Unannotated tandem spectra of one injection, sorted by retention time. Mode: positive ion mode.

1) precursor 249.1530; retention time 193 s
247.1469 (9), 229.1696 (11), 213.1418 (9), 187.1237 (9), 159.0920 (8), 146.0825 (23), 145.0753 (26), 133.0761 (100), 132.0690 (13), 131.0627 (9)

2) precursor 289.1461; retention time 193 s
175.1261 (9), 173.1081 (100), 161.1073 (21), 159.0909 (21), 149.1080 (10), 146.0805 (11), 145.0759 (56), 133.0756 (32), 132.0670 (13), 119.0581 (11)

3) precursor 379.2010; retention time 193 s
361.2016 (30), 247.1439 (60), 230.1373 (28), 229.1353 (100), 211.1268 (33), 210.1091 (22), 199.1219 (37), 189.1046 (23), 145.0752 (25), 133.0773 (37)

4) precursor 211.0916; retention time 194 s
209.1072 (41), 195.0806 (22), 194.0716 (52), 185.0699 (24), 184.0885 (100), 183.0802 (14), 167.0614 (54), 157.0760 (21), 140.0484 (31), 131.0615 (40)

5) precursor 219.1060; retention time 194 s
217.1344 (65), 201.1059 (33), 187.1255 (19), 173.1095 (43), 159.0946 (27), 145.0780 (27), 133.0758 (100), 132.0668 (19), 131.0615 (33), 119.0602 (55)

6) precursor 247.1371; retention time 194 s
245.1670 (16), 227.1561 (12), 215.1187 (61), 188.1278 (15), 187.1238 (100), 145.0763 (32), 133.0758 (33), 132.0683 (36), 131.0604 (18), 119.0605 (12)

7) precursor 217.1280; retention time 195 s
201.1038 (15), 173.1091 (15), 159.0913 (19), 146.0851 (14), 145.0775 (20), 133.0760 (57), 132.9590 (11), 132.0693 (17), 131.0600 (20), 119.0608 (100)

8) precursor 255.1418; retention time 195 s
200.1286 (14), 199.1238 (24), 197.1068 (15), 187.1236 (85), 172.1005 (14), 159.0913 (15), 145.0769 (28), 133.0743 (24), 132.0679 (54), 131.0593 (100)

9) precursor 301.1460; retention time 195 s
299.1775 (14), 285.1616 (23), 226.1442 (12), 225.1403 (100), 211.1189 (17), 210.1166 (21), 186.1112 (14), 185.1077 (100), 145.0752 (15), 132.0685 (28)

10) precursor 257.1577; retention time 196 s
215.1558 (14), 199.1244 (29), 197.1092 (13), 188.1262 (13), 187.1241 (64), 185.1081 (14), 145.0762 (20), 133.0741 (22), 132.0679 (88), 131.0609 (100)

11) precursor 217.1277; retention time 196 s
201.1417 (23), 183.0898 (21), 171.0928 (25), 159.0910 (27), 145.0763 (21), 142.9550 (39), 132.9590 (70), 131.0599 (30), 119.0600 (100), 105.0679 (26)

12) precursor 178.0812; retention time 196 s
176.1239 (23), 160.0777 (9), 137.0778 (16), 136.0763 (100), 135.0679 (27), 133.0717 (15), 120.0439 (27), 106.0651 (9), 98.9723 (11), 94.0636 (43)

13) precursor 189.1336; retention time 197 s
159.0930 (32), 145.0753 (15), 134.0846 (12), 133.0732 (15), 132.9578 (9), 132.0686 (100), 131.0602 (38), 128.0594 (8), 119.0663 (12), 104.0516 (8)

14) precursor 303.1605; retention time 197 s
285.1977 (35), 285.1604 (28), 226.1394 (34), 225.1395 (100), 185.1092 (32), 173.1088 (86), 146.0846 (40), 133.0756 (74), 132.0689 (48), 131.0588 (28)

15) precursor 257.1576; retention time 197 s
239.1571 (21), 199.1246 (29), 197.1083 (27), 187.1231 (53), 171.0943 (19), 145.0771 (23), 133.0750 (50), 132.9597 (27), 132.0678 (100), 131.0602 (78)

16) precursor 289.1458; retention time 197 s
243.1530 (16), 199.1225 (14), 186.1100 (14), 185.1082 (54), 171.0932 (14), 145.0775 (19), 133.0750 (68), 132.0672 (100), 131.0607 (20), 119.0602 (19)

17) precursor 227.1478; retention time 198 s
225.1158 (3), 212.1294 (5), 211.1226 (16), 198.1105 (12), 197.1094 (100), 196.1117 (22), 183.0855 (4), 155.0728 (3), 123.0803 (5), 105.0679 (3)

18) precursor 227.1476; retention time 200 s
212.1323 (4), 211.1250 (16), 199.1232 (4), 198.1113 (11), 197.1095 (100), 196.1130 (17), 182.0817 (5), 132.0681 (5), 123.0797 (5), 109.0620 (5)

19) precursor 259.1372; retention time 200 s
257.1271 (16), 201.1391 (24), 147.0869 (24), 146.0844 (100), 145.0758 (61), 133.0753 (53), 132.0682 (20), 131.0599 (81), 123.0804 (20), 98.9761 (26)

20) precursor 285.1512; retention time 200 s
267.1472 (89), 249.1357 (54), 227.1184 (69), 199.0637 (55), 187.0849 (67), 184.0960 (53), 171.0923 (52), 159.0591 (74), 133.0778 (100), 131.0606 (65)

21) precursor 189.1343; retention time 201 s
146.0824 (4), 145.0766 (13), 133.0721 (8), 132.0691 (100), 131.0607 (17), 119.0598 (6)

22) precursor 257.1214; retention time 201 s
239.1545 (3), 211.1236 (5), 147.0876 (10), 146.0846 (100), 145.0767 (27), 133.0764 (6), 132.0634 (6), 131.0607 (72), 119.0615 (3), 104.0505 (3)

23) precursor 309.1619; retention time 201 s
294.1501 (53), 280.1661 (29), 279.1623 (100), 265.1463 (54), 250.1183 (16), 249.1149 (16), 238.1195 (18), 173.1078 (18), 147.0546 (20), 119.0607 (28)

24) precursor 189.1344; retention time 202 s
159.0930 (1), 146.0837 (3), 145.0762 (16), 133.0724 (11), 132.0691 (100), 131.0610 (22), 119.0610 (5), 104.0489 (1)

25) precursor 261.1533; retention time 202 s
244.1537 (13), 243.1515 (100), 216.1587 (5), 215.1560 (42), 159.0924 (3), 146.0824 (3), 145.0769 (14), 133.0731 (3), 132.0689 (34), 131.0607 (8)

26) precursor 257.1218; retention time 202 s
243.1497 (25), 215.1548 (14), 199.1243 (9), 187.1238 (9), 147.0879 (11), 146.0844 (100), 145.0762 (35), 133.0743 (8), 132.0677 (29), 131.0606 (95)

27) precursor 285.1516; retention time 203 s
267.1490 (93), 257.1689 (43), 188.0895 (49), 169.0789 (38), 161.0720 (72), 159.0911 (76), 159.0555 (61), 146.0831 (49), 145.0786 (100), 107.0824 (43)

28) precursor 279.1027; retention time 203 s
259.1860 (18), 173.1053 (14), 159.0910 (54), 149.1111 (21), 146.0798 (30), 145.0769 (100), 133.0759 (50), 131.0593 (26), 119.0602 (23), 109.0766 (17)

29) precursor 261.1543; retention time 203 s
244.1536 (12), 243.1515 (100), 216.1586 (6), 215.1561 (45), 159.0925 (3), 146.0829 (4), 145.0767 (19), 133.0741 (5), 132.0690 (37), 131.0608 (12)

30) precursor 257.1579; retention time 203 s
243.1497 (17), 215.1546 (13), 199.1241 (30), 187.1231 (17), 171.0919 (13), 146.0843 (26), 145.0760 (28), 133.0741 (18), 132.0681 (88), 131.0606 (100)

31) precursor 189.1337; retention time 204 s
160.0983 (2), 159.0935 (4), 149.0839 (2), 146.0824 (3), 145.0752 (17), 133.0731 (9), 132.0681 (100), 131.0604 (26), 119.0576 (5), 104.0467 (2)

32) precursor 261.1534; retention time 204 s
244.1535 (16), 243.1506 (100), 216.1583 (6), 215.1555 (49), 159.0926 (4), 146.0813 (6), 145.0769 (22), 133.0751 (8), 132.0686 (49), 131.0609 (13)

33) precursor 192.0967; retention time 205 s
174.0914 (11), 151.0957 (16), 150.0914 (100), 149.0842 (54), 135.0629 (6), 134.0600 (45), 132.0793 (6), 108.0801 (21), 107.0719 (19), 106.0639 (15)

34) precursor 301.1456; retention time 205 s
285.1961 (64), 283.1459 (100), 265.1364 (35), 223.1239 (32), 203.0834 (42), 159.0889 (46), 159.0559 (41), 145.0774 (40), 132.0686 (45), 123.0786 (34)

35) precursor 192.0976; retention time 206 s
174.0923 (13), 151.0951 (8), 150.0921 (100), 149.0843 (57), 135.0623 (5), 134.0605 (66), 132.0802 (5), 108.0803 (36), 107.0723 (29), 106.0647 (23)

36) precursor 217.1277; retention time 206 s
199.1225 (40), 185.1057 (11), 171.0923 (23), 169.0751 (15), 157.0769 (19), 145.0753 (40), 133.0729 (20), 132.9577 (12), 132.0679 (100), 131.0607 (37)

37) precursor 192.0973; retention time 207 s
174.0921 (10), 151.0944 (9), 150.0918 (100), 149.0841 (68), 135.0636 (6), 134.0606 (82), 109.0855 (5), 108.0798 (35), 107.0723 (35), 106.0646 (24)

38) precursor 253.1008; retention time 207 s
251.1239 (7), 237.1041 (12), 236.1049 (8), 235.0998 (20), 212.1032 (11), 211.0997 (100), 210.0916 (11), 195.0802 (10), 184.0918 (8), 132.9586 (9)

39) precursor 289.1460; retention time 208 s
273.1215 (46), 271.1446 (100), 243.1478 (27), 230.1378 (27), 174.0757 (24), 173.0715 (48), 157.0759 (30), 145.0768 (41), 133.0758 (32), 119.0585 (29)

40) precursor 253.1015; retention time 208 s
235.0963 (37), 213.1020 (10), 212.1007 (11), 211.0982 (100), 184.0880 (14), 181.0792 (12), 173.9637 (14), 150.9688 (13), 132.9579 (27), 98.9767 (11)

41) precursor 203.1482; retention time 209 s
159.0910 (8), 157.0760 (9), 147.0836 (7), 146.0824 (53), 145.0769 (100), 144.0664 (5), 133.0783 (15), 132.0662 (9), 119.0597 (9), 105.0662 (5)

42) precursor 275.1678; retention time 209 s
273.1685 (32), 258.1676 (20), 257.1667 (100), 229.1722 (26), 165.0881 (16), 159.0924 (18), 146.0845 (41), 145.0757 (32), 133.0752 (36), 131.0592 (18)

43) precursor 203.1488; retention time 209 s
160.0970 (13), 159.0953 (12), 147.0859 (19), 146.0839 (54), 145.0754 (100), 133.0745 (25), 132.0675 (26), 131.0594 (87), 119.0587 (11), 104.0472 (19)

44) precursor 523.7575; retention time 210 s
437.1483 (21), 436.2639 (22), 371.2103 (29), 281.1004 (23), 267.1281 (28), 263.1394 (100), 255.1089 (64), 236.1253 (24), 173.1290 (26), 110.0694 (61)

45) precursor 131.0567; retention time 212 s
129.0420 (5), 128.0464 (4), 120.0438 (3), 119.0570 (30), 118.0527 (100), 117.0446 (7), 105.0504 (4), 104.0490 (57), 92.0497 (7), 91.0419 (19)

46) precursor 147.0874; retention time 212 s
145.0772 (11), 133.0714 (10), 132.0683 (100), 131.0609 (55), 120.0627 (2), 119.0601 (8), 118.0549 (3), 104.0483 (3), 102.0309 (3), 92.0462 (5)

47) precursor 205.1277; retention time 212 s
203.1538 (12), 169.0669 (9), 159.0885 (13), 147.0959 (10), 146.0932 (13), 133.0755 (15), 132.0678 (21), 131.0612 (100), 119.0588 (10), 104.0483 (13)

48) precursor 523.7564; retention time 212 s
507.2597 (25), 391.2419 (30), 354.1798 (25), 264.1326 (49), 263.1808 (24), 263.1360 (43), 255.1119 (28), 145.0756 (100), 131.0594 (65), 110.0707 (32)

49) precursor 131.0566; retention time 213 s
119.0597 (11), 118.0520 (100), 117.0516 (8), 105.0568 (13), 104.0489 (46), 92.0482 (14), 91.0405 (14), 90.9534 (6), 83.0189 (6), 63.0547 (6)

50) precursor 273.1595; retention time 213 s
210.0871 (80), 203.1541 (74), 173.0731 (100), 172.0973 (69), 161.0702 (75), 159.0930 (72), 133.0758 (77), 131.0631 (65), 123.0815 (66), 119.0586 (92)

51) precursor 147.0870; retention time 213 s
145.0775 (3), 133.0718 (9), 132.0677 (100), 131.0604 (49), 120.0618 (2), 119.0599 (15), 118.0520 (3), 105.0406 (2), 104.0480 (4), 92.0504 (2)

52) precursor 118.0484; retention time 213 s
107.4937 (19), 105.4866 (28), 92.0465 (100)

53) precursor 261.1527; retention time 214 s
230.1362 (14), 229.1349 (88), 201.1390 (72), 187.1242 (8), 159.0918 (9), 145.0766 (53), 133.0752 (15), 132.0678 (46), 131.0606 (100), 104.0477 (7)

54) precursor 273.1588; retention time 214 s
271.1778 (80), 213.0982 (73), 203.1534 (69), 175.0857 (93), 146.0866 (64), 145.0745 (84), 143.0607 (97), 133.0758 (100), 132.9577 (69), 132.0669 (82)

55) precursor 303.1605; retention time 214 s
303.1593 (56), 283.1837 (43), 243.1506 (79), 227.1145 (34), 178.9996 (39), 171.0924 (52), 160.9887 (34), 145.0758 (35), 139.0747 (41), 133.0758 (100)

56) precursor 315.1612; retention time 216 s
299.1441 (21), 297.1582 (100), 237.1403 (24), 217.0964 (45), 199.1231 (27), 173.0719 (22), 151.0779 (34), 146.0840 (33), 145.0758 (63), 123.0801 (43)

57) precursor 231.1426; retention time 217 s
215.1189 (36), 197.1077 (31), 187.1248 (36), 159.0915 (48), 158.0834 (68), 146.0836 (38), 145.0760 (49), 133.0762 (100), 132.0694 (29), 131.0590 (36)

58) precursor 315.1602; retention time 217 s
298.1606 (29), 297.1594 (100), 257.1329 (25), 217.0954 (27), 173.0727 (24), 147.0866 (25), 146.0857 (71), 145.0764 (53), 132.0665 (16), 123.0792 (33)

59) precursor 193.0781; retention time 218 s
174.0892 (25), 150.0921 (100), 149.0842 (51), 148.0729 (39), 134.0601 (66), 132.0696 (25), 117.0549 (24), 108.0794 (42), 107.0715 (26), 106.0640 (44)

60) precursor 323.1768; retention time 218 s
294.1841 (20), 293.1773 (100), 278.1508 (15), 265.1464 (17), 263.1268 (11), 238.1234 (13), 224.0833 (40), 223.0989 (18), 180.0234 (11), 131.0574 (13)

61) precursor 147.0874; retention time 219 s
144.0670 (2), 143.0619 (3), 133.0708 (9), 132.0683 (100), 131.0606 (42), 129.0441 (2), 119.0600 (8), 118.0532 (2), 111.0775 (3), 92.0498 (5)

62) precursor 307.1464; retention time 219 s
190.1061 (4), 189.1035 (40), 187.1237 (2), 160.0955 (10), 159.0927 (100), 145.0768 (3), 132.0632 (6), 131.0606 (66), 119.0613 (4), 104.0493 (4)

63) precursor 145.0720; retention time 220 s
143.0616 (6), 132.0687 (100), 131.0611 (45), 119.0582 (17), 118.0521 (8), 111.9872 (2), 111.0763 (5), 104.0503 (4), 103.0370 (3), 92.0467 (3)

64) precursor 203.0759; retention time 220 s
185.0733 (19), 159.0906 (15), 158.0829 (59), 157.0765 (100), 145.0747 (19), 144.0691 (18), 143.0610 (18), 132.0694 (16), 130.0500 (20), 129.0450 (17)

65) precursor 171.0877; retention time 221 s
171.0905 (34), 145.0730 (19), 138.0231 (11), 137.0087 (11), 125.0996 (16), 119.0612 (14), 111.0793 (100), 107.0830 (33), 91.0556 (12), 81.8974 (11)

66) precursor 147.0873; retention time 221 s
133.0703 (11), 132.0682 (100), 131.0606 (44), 120.0630 (3), 119.0613 (14), 118.0562 (3), 117.0581 (2), 111.0827 (2), 104.0510 (4), 92.0472 (3)

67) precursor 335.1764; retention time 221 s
333.1777 (17), 306.1774 (23), 305.1783 (100), 277.1446 (24), 250.1189 (27), 199.1263 (23), 159.0933 (15), 145.0753 (19), 119.0601 (20), 107.0638 (15)

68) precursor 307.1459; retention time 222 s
293.1351 (15), 292.1313 (45), 262.1215 (25), 261.1134 (20), 249.1145 (20), 189.1020 (45), 159.0928 (100), 145.0768 (31), 133.0752 (18), 131.0596 (85)

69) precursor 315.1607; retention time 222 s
257.1652 (100), 239.1201 (32), 173.0725 (29), 161.0709 (58), 146.0853 (46), 145.0762 (84), 123.0819 (48), 119.0606 (26), 116.9850 (25), 111.0819 (40)

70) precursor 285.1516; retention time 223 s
267.1510 (54), 242.1417 (14), 227.1171 (9), 225.1377 (29), 224.1299 (60), 223.1244 (100), 209.1109 (14), 189.0659 (22), 187.0871 (20), 119.0611 (10)

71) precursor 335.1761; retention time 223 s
333.1725 (16), 306.1789 (28), 305.1759 (100), 277.1475 (29), 264.1324 (16), 251.1259 (17), 199.1249 (24), 157.0748 (18), 131.0396 (15), 107.0593 (15)

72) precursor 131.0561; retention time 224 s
129.0574 (32), 118.0537 (69), 109.0642 (34), 104.0495 (58), 103.0399 (32), 99.0083 (39), 92.0480 (100), 85.9083 (37), 51.9369 (34), 45.9619 (40)

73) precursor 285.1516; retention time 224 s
268.1532 (18), 267.1505 (56), 225.1389 (34), 224.1321 (57), 223.1229 (100), 223.0983 (43), 209.1113 (30), 187.0864 (27), 145.0738 (23), 119.0602 (18)

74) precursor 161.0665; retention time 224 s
146.0826 (7), 145.0750 (9), 144.0670 (8), 133.0708 (17), 132.0681 (100), 131.0601 (34), 120.0627 (9), 119.0598 (19), 101.0770 (7), 98.9732 (8)

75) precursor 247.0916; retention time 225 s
245.1672 (11), 221.0887 (11), 220.0878 (43), 147.0550 (12), 133.0757 (9), 130.0413 (35), 129.0449 (100), 123.0800 (13), 119.0599 (67), 102.0332 (18)

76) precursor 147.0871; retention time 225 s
145.0766 (45), 133.0707 (13), 132.0686 (100), 131.0607 (41), 120.0627 (3), 119.0603 (10), 118.0630 (12), 104.0495 (4), 102.0329 (3), 92.0488 (6)

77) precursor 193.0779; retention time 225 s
191.0634 (39), 174.0948 (31), 151.0945 (69), 150.0913 (100), 149.0844 (87), 134.0603 (43), 132.9579 (45), 108.0813 (33), 106.0647 (41), 105.0724 (39)

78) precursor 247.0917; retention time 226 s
245.1662 (11), 220.0871 (30), 147.0573 (12), 133.0748 (11), 131.0599 (14), 130.0429 (10), 129.0452 (100), 120.0438 (10), 119.0604 (63), 102.0319 (10)

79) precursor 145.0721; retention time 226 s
132.0686 (100), 131.0607 (37), 129.0455 (13), 128.0483 (21), 119.0622 (17), 118.0648 (29), 117.0582 (11), 104.0492 (10), 92.0492 (9), 91.0561 (6)

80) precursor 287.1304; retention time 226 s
285.1613 (30), 247.0986 (33), 245.1299 (7), 227.1196 (8), 216.1216 (11), 215.1190 (100), 174.1104 (10), 173.1079 (60), 172.1006 (16), 153.0923 (16)

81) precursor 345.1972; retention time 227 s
214.1430 (21), 213.1403 (100), 199.1234 (6), 198.1155 (11), 197.1073 (9), 171.0923 (10), 169.0733 (7), 145.0762 (19), 132.0685 (15), 131.0599 (22)

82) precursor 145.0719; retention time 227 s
133.0714 (4), 132.0686 (100), 131.0600 (50), 129.0468 (5), 119.0590 (13), 118.0638 (18), 117.0597 (7), 104.0500 (6), 102.0330 (6), 92.0505 (3)

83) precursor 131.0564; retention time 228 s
127.8720 (19), 123.0740 (18), 118.0528 (42), 104.0483 (100), 97.8975 (19), 92.0474 (64), 86.8640 (20), 85.0754 (16), 80.0098 (18), 71.9180 (21)

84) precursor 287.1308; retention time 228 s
285.1604 (41), 247.0993 (56), 216.1225 (30), 215.1188 (100), 173.1085 (52), 172.0990 (19), 153.0919 (28), 145.0749 (18), 133.0768 (15), 111.0801 (31)

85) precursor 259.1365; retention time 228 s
243.1516 (51), 213.1409 (100), 184.0975 (50), 173.1045 (45), 171.0918 (81), 161.1052 (72), 146.0820 (75), 145.0770 (75), 132.0682 (72), 98.9721 (91)

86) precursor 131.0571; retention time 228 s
131.0611 (100), 118.0683 (6), 115.0493 (9), 112.9825 (5), 105.0508 (5), 104.0479 (35), 99.9227 (5), 97.8778 (4), 92.0489 (13), 45.0122 (4)

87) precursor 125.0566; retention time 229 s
119.0568 (10), 118.0524 (100), 117.0435 (4), 105.0529 (3), 104.0489 (22), 91.0407 (12)

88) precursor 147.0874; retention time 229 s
145.0766 (18), 144.0657 (2), 133.0718 (9), 132.0681 (100), 131.0605 (57), 119.0608 (24), 118.0664 (3), 118.0515 (4), 104.0473 (3), 92.0484 (6)

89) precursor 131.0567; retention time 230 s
129.0449 (19), 124.0510 (17), 118.0527 (18), 117.0688 (21), 105.0480 (18), 104.0504 (47), 102.0330 (13), 92.0499 (100), 85.8789 (14), 63.0326 (17)

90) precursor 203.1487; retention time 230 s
185.1099 (7), 169.0780 (3), 159.0937 (3), 158.0971 (3), 146.0831 (5), 145.0764 (22), 133.0737 (9), 132.0685 (100), 131.0607 (16), 119.0599 (6)

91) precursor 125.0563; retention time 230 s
119.0550 (17), 118.0516 (100), 117.0410 (18), 104.0483 (31), 97.0081 (8), 94.8791 (8), 92.0447 (7), 91.0411 (16), 90.0302 (7), 83.8690 (6)

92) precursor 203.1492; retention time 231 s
185.1085 (12), 169.0770 (10), 146.0820 (9), 145.0766 (44), 144.0674 (5), 143.0605 (5), 133.0726 (9), 132.0689 (100), 131.0608 (22), 119.0603 (5)

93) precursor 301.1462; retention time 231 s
283.1441 (20), 223.1245 (14), 204.0873 (18), 203.0827 (100), 175.0879 (69), 146.0837 (77), 137.0599 (54), 133.0762 (27), 131.0592 (22), 123.0806 (77)

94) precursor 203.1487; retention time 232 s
185.1082 (32), 169.0773 (25), 157.0782 (11), 145.0762 (75), 144.0688 (24), 143.0612 (24), 133.0725 (14), 132.0684 (100), 131.0619 (22), 119.0611 (9)

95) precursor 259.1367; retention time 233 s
215.1190 (78), 211.1241 (58), 197.1078 (71), 196.1000 (56), 183.0923 (61), 172.1008 (100), 171.0934 (57), 133.0764 (87), 131.0615 (70), 98.9751 (78)

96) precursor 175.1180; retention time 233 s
159.0918 (4), 146.0843 (8), 145.0767 (17), 133.0722 (10), 132.0686 (100), 131.0604 (22), 119.0597 (10), 112.9896 (5), 105.0479 (4), 98.9766 (4)

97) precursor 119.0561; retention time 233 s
119.0599 (100), 106.8677 (9), 106.0798 (10), 93.0516 (10), 92.0488 (17), 53.9907 (12)

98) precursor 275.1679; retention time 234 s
244.1533 (17), 243.1505 (100), 216.1573 (8), 215.1557 (40), 159.0922 (5), 146.0818 (6), 145.0764 (13), 133.0743 (8), 132.0684 (47), 131.0608 (11)

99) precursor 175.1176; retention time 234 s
159.0921 (4), 157.0786 (4), 146.0864 (5), 145.0769 (28), 134.0811 (4), 133.0741 (5), 132.0687 (100), 131.0615 (33), 119.0577 (12), 104.0493 (4)

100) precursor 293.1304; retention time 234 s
248.1035 (28), 247.0990 (100), 245.1648 (6), 224.0831 (10), 160.0932 (5), 159.0926 (20), 145.0770 (16), 131.0606 (19), 129.0468 (8), 119.0594 (6)

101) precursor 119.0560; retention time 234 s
119.0599 (100), 108.3012 (13), 99.2320 (13), 95.6418 (10), 92.0467 (20), 84.3267 (11), 64.5271 (10), 63.1146 (11), 59.8757 (9), 45.6253 (16)

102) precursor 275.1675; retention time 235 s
273.1764 (11), 244.1536 (20), 243.1491 (100), 235.0910 (15), 215.1541 (71), 145.0771 (28), 133.0749 (19), 132.9605 (11), 132.0686 (45), 131.0599 (19)

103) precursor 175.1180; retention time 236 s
146.0820 (11), 145.0754 (20), 139.0053 (6), 133.0722 (10), 132.0682 (100), 131.0595 (28), 123.0848 (6), 119.0623 (15), 118.0498 (7), 92.0487 (6)

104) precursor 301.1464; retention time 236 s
283.1458 (100), 241.1348 (29), 226.1080 (22), 225.1034 (88), 223.1235 (20), 199.1245 (12), 197.1078 (14), 183.0926 (15), 165.0915 (63), 123.0799 (29)

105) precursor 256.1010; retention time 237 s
239.1066 (11), 238.0989 (100), 210.1044 (23), 197.0742 (15), 196.0897 (17), 195.0854 (11), 183.0920 (13), 169.0774 (59), 157.0759 (17), 132.9597 (12)

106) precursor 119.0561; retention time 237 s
94.9798 (100), 94.0479 (66), 93.0535 (66), 92.0624 (75), 92.0470 (81), 91.0748 (64), 83.9273 (92), 73.9731 (94), 66.9733 (66), 51.9613 (50)

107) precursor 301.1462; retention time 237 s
283.1452 (100), 241.1349 (32), 226.1089 (29), 225.1044 (95), 223.1242 (15), 199.1229 (15), 197.1080 (15), 183.0923 (19), 165.0915 (67), 123.0801 (35)

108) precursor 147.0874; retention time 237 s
145.0757 (6), 133.0718 (14), 132.0683 (100), 131.0605 (48), 123.0055 (2), 120.0624 (2), 119.0600 (12), 118.0606 (3), 104.0539 (2), 92.0506 (3)

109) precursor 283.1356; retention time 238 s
283.1357 (5), 281.1606 (5), 243.1840 (5), 225.0874 (23), 224.0820 (100), 198.0799 (6), 197.0742 (23), 196.0892 (7), 145.0749 (5), 132.0690 (8)

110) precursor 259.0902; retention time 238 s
215.1210 (100), 197.1060 (37), 185.1065 (90), 172.1009 (43), 170.0811 (33), 157.0758 (39), 145.0796 (53), 133.0753 (36), 132.0714 (37), 98.9745 (52)

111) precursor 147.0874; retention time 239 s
145.0747 (2), 134.1031 (1), 133.0709 (7), 132.0682 (100), 131.0603 (41), 120.0626 (2), 119.0598 (13), 115.0528 (1), 104.0480 (2), 75.0426 (1)

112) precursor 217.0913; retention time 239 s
199.0870 (27), 173.1062 (9), 172.0989 (45), 171.0920 (100), 170.0849 (6), 158.0845 (35), 157.0762 (15), 156.0683 (11), 145.0771 (12), 143.0593 (17)

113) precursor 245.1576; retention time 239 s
187.0871 (65), 185.1065 (92), 183.0927 (30), 169.0768 (31), 146.0832 (23), 145.0760 (96), 133.0741 (41), 132.0679 (73), 131.0589 (100), 119.0604 (50)

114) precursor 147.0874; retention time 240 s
145.0750 (3), 133.0722 (9), 132.0684 (100), 131.0603 (36), 130.0352 (1), 120.0642 (4), 119.0609 (8), 118.0455 (1), 104.0486 (2), 104.0150 (1)

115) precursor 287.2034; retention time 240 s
272.1839 (14), 271.1807 (100), 243.1872 (27), 229.1689 (29), 187.1243 (11), 159.0941 (18), 146.0842 (81), 145.0765 (59), 132.0669 (16), 131.0602 (12)

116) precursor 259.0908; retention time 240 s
257.1295 (38), 215.1195 (100), 213.1022 (46), 197.1103 (44), 185.1077 (37), 172.0981 (82), 162.0798 (46), 157.0741 (48), 147.0562 (67), 98.9743 (64)

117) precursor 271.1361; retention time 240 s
210.1147 (18), 199.1253 (15), 197.1068 (27), 196.0980 (15), 160.0949 (17), 159.0924 (60), 145.0766 (17), 139.0755 (100), 133.0737 (23), 123.0786 (23)

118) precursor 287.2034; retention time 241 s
271.1823 (25), 269.2005 (9), 243.1861 (25), 229.1704 (19), 184.1696 (28), 171.0945 (10), 159.0925 (26), 147.0896 (11), 146.0837 (55), 145.0765 (100)

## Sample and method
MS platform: impact
Study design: Marine sea surface water and sea spray aerosol samples were collected over a period of weeks in a mesocosm-type study (CAICE). Surface water was extracted on C18 or carbon (CARB) solid-phase filters and compared with aerosol samples by LC-MS.
Extract: aerosol headspace collection
Material: sea spray aerosol
Method: injection 10 uL
Dataset: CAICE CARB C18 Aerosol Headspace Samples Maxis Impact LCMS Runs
